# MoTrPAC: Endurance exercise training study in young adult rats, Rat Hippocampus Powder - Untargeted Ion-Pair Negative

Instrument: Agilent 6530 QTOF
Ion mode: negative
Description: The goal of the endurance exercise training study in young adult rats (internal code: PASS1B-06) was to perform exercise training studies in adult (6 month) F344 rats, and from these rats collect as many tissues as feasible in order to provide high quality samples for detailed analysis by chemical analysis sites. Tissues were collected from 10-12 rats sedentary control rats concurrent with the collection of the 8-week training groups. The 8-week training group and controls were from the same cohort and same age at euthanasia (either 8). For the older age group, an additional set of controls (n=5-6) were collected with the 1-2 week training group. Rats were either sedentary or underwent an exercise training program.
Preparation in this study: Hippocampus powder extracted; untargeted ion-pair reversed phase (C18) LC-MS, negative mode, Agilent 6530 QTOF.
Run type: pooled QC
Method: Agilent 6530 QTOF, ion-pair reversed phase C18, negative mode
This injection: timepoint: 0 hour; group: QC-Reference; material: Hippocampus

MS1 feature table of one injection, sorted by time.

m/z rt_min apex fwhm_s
955.067 13.27 8.1e2 10
680.058 13.27 7.8e2 10
814.072 13.27 6.7e2 14
969.072 13.27 6.5e2 9
990.723 13.27 6.2e2 9
721.045 13.29 1.7e3 35
677.040 13.29 1.4e3 29
769.041 13.29 1.4e3 8
907.058 13.29 1.2e3 20
1122.997 13.29 1.2e3 21
802.070 13.29 8.1e2 13
513.995 13.29 8.0e2 14
809.038 13.30 1.6e3 24
687.043 13.30 1.5e3 17
657.045 13.30 1.4e3 16
784.059 13.30 1.0e3 13
722.032 13.30 1.0e3 22
891.040 13.30 1.0e3 20
959.067 13.30 9.2e2 11
820.036 13.30 9.2e2 7
977.059 13.30 8.9e2 9
790.058 13.30 8.0e2 6
614.031 13.30 7.2e2 11
553.027 13.30 6.1e2 6
843.046 13.32 1.3e3 7
649.032 13.32 1.1e3 14
645.026 13.32 1.1e3 19
663.041 13.32 9.9e2 7
601.324 13.32 9.7e2 6
595.022 13.32 9.1e2 4
776.050 13.32 8.7e2 12
746.041 13.32 8.5e2 14
860.065 13.32 8.3e2 9
623.037 13.32 8.3e2 20
656.062 13.32 7.6e2 5
967.031 13.32 7.5e2 18
634.036 13.32 7.0e2 21
737.047 13.34 1.7e3 7
795.036 13.34 1.4e3 14
681.044 13.34 1.3e3 15
708.055 13.34 1.1e3 8
639.029 13.34 1.0e3 10
760.038 13.34 1.0e3 13
615.032 13.34 9.4e2 29
957.066 13.34 9.2e2 13
800.052 13.34 8.8e2 9
810.054 13.34 8.0e2 11
971.049 13.34 7.9e2 8
672.037 13.34 7.8e2 14
752.055 13.34 7.8e2 7
838.056 13.34 7.3e2 10
676.030 13.34 7.2e2 9
771.044 13.35 1.6e3 21
819.047 13.35 1.5e3 15
593.022 13.35 1.5e3 25
619.033 13.35 1.4e3 31
703.043 13.35 1.3e3 20
813.049 13.35 1.3e3 13
667.038 13.35 1.2e3 9
643.028 13.35 1.2e3 8
627.029 13.35 1.1e3 20
587.005 13.35 1.0e3 10
842.059 13.35 1.0e3 7
750.054 13.35 9.5e2 27
840.058 13.35 9.0e2 9
472.003 13.35 8.7e2 20
554.009 13.35 8.3e2 9
824.055 13.35 7.8e2 11
900.052 13.35 7.2e2 13
940.050 13.35 6.9e2 11
745.038 13.37 2.1e3 29
715.041 13.37 1.6e3 23
655.031 13.37 1.5e3 22
885.039 13.37 1.3e3 22
685.046 13.37 1.2e3 11
806.047 13.37 1.0e3 18
951.059 13.37 9.9e2 14
792.042 13.37 9.7e2 13
589.038 13.37 9.6e2 8
961.039 13.37 8.4e2 16
987.051 13.37 7.0e2 11
626.037 13.37 6.8e2 9
1005.071 13.37 6.0e2 5
829.044 13.39 1.8e3 21
633.036 13.39 1.8e3 45
911.041 13.39 1.4e3 6
927.061 13.39 1.3e3 30
653.036 13.39 1.3e3 23
750.039 13.39 1.1e3 9
629.044 13.39 1.1e3 9
935.052 13.39 1.0e3 19
537.343 13.39 9.3e2 7
700.042 13.39 8.8e2 6
569.023 13.39 8.7e2 24
832.055 13.39 8.4e2 14
702.056 13.39 6.9e2 6
751.044 13.40 2.0e3 9
615.041 13.40 1.9e3 11
871.045 13.40 1.9e3 18
665.033 13.40 1.9e3 28
723.046 13.40 1.8e3 19
861.047 13.40 1.5e3 11
691.047 13.40 1.4e3 20
671.051 13.40 1.3e3 6
818.048 13.40 1.3e3 10
873.048 13.40 1.3e3 22
889.050 13.40 1.2e3 9
919.057 13.40 1.1e3 5
933.053 13.40 1.1e3 10
609.025 13.40 1.1e3 8
943.062 13.40 1.1e3 24
704.047 13.40 1.0e3 15
939.060 13.40 1.0e3 23
947.051 13.40 1.0e3 16
949.051 13.40 9.5e2 24
555.027 13.40 8.1e2 11
892.058 13.40 8.0e2 6
973.063 13.40 7.5e2 15
892.211 13.42 2.1e3 8
705.041 13.42 1.7e3 30
883.056 13.42 1.6e3 19
753.047 13.42 1.5e3 10
863.048 13.42 1.5e3 16
691.039 13.42 1.4e3 15
834.047 13.42 1.3e3 16
923.066 13.42 1.1e3 29
796.048 13.42 1.0e3 12
762.043 13.42 9.6e2 12
1039.036 13.42 9.3e2 9
545.018 13.42 9.1e2 17
732.039 13.42 8.5e2 8
945.114 13.42 7.9e2 8
729.039 13.44 2.0e3 36
683.044 13.44 1.8e3 8
684.239 13.44 1.7e3 6
859.057 13.44 1.7e3 25
679.039 13.44 1.7e3 22
793.042 13.44 1.7e3 20
841.053 13.44 1.6e3 8
717.045 13.44 1.6e3 19
885.056 13.44 1.5e3 15
881.060 13.44 1.5e3 25
769.216 13.44 1.5e3 6
655.042 13.44 1.3e3 19
854.193 13.44 1.1e3 7
766.040 13.44 1.1e3 12
641.033 13.44 1.1e3 10
686.034 13.44 1.1e3 15
971.074 13.44 1.0e3 18
947.082 13.44 9.8e2 14
995.056 13.44 9.7e2 28
914.192 13.44 8.8e2 11
632.019 13.44 8.5e2 9
670.022 13.44 8.3e2 16
561.035 13.44 8.1e2 6
739.043 13.45 2.2e3 27
799.033 13.45 2.0e3 7
755.045 13.45 1.9e3 34
725.042 13.45 1.9e3 20
701.041 13.45 1.8e3 12
717.037 13.45 1.7e3 32
711.030 13.45 1.6e3 11
895.052 13.45 1.6e3 21
699.030 13.45 1.5e3 20
458.239 13.45 1.5e3 8
903.051 13.45 1.3e3 26
661.049 13.45 1.2e3 9
939.168 13.45 1.2e3 7
645.036 13.45 1.2e3 11
826.036 13.45 1.1e3 16
937.062 13.45 1.0e3 15
607.037 13.45 9.8e2 11
599.015 13.45 9.7e2 26
594.023 13.45 9.0e2 9
977.081 13.45 7.8e2 7
327.197 13.45 7.4e2 11
648.050 13.45 6.6e2 11
666.062 13.45 6.3e2 9
805.048 13.47 2.3e3 39
783.058 13.47 2.0e3 10
849.058 13.47 1.8e3 29
803.049 13.47 1.7e3 29
757.049 13.47 1.6e3 14
767.050 13.47 1.6e3 27
697.036 13.47 1.6e3 8
681.030 13.47 1.4e3 29
659.039 13.47 1.4e3 24
749.054 13.47 1.4e3 12
724.057 13.47 1.0e3 7
854.049 13.47 9.9e2 9
874.042 13.47 9.5e2 16
1024.146 13.47 7.3e2 8
987.069 13.47 6.4e2 9
316.921 13.49 2.1e3 28
773.044 13.49 2.0e3 41
743.051 13.49 1.7e3 17
779.040 13.49 1.6e3 17
865.046 13.49 1.6e3 21
807.040 13.49 1.6e3 23
897.047 13.49 1.6e3 32
